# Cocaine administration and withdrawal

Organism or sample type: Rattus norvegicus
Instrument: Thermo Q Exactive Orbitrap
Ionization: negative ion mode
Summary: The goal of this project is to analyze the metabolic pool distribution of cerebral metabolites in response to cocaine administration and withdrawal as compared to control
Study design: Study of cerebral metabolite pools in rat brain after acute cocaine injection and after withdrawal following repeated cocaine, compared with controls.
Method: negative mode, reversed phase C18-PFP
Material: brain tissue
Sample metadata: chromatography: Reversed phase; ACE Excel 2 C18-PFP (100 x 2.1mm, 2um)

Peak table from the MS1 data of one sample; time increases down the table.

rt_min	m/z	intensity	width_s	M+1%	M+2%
0.72	856.3	6.6e3	3	-	-
0.72	551.9	1.7e4	2	-	-
0.72	503.3	1.7e4	2	-	-
0.72	540.2	1.5e4	4	-	-
0.72	565.0	1.5e4	3	-	-
0.72	556.1	5.8e3	3	-	-
0.73	773.0	3.0e4	3	-	-
0.73	941.0	2.9e4	2	27	19
0.73	538.9	1.4e4	2	-	-
0.73	176.1	1.2e4	3	-	-
0.73	949.0	9.7e3	3	-	-
0.74	262.9	2.4e4	2	-	-
0.74	355.2	2.4e4	3	-	-
0.74	947.4	2.2e4	2	-	-
0.74	425.0	2.1e4	2	46	28
0.74	876.9	2.0e4	2	14	11
0.74	884.1	2.0e4	2	-	-
0.74	523.1	1.9e4	2	-	-
0.74	876.0	1.4e4	3	-	-
0.74	708.9	1.2e4	2	-	-
0.74	800.1	1.1e4	3	-	-
0.74	871.1	1.0e4	2	56	-
0.74	979.8	8.9e3	3	-	-
0.74	644.1	7.1e3	3	-	-
0.74	624.1	6.2e3	3	-	-
0.74	996.0	6.0e3	2	-	-
0.74	961.9	5.9e3	1	-	-
0.74	152.0	5.7e3	2	-	-
0.75	608.9	2.0e4	2	-	-
0.75	618.0	1.9e4	3	-	-
0.75	702.0	1.9e4	2	-	-
0.75	818.1	1.8e4	2	47	-
0.75	547.0	1.5e4	2	-	-
0.75	959.9	1.4e4	2	-	-
0.75	618.9	1.3e4	2	24	-
0.75	205.9	1.0e4	3	-	-
0.75	445.0	9.7e3	3	-	-
0.75	799.1	8.9e3	2	-	-
0.75	256.2	8.8e3	5	-	-
0.75	986.1	8.3e3	2	-	-
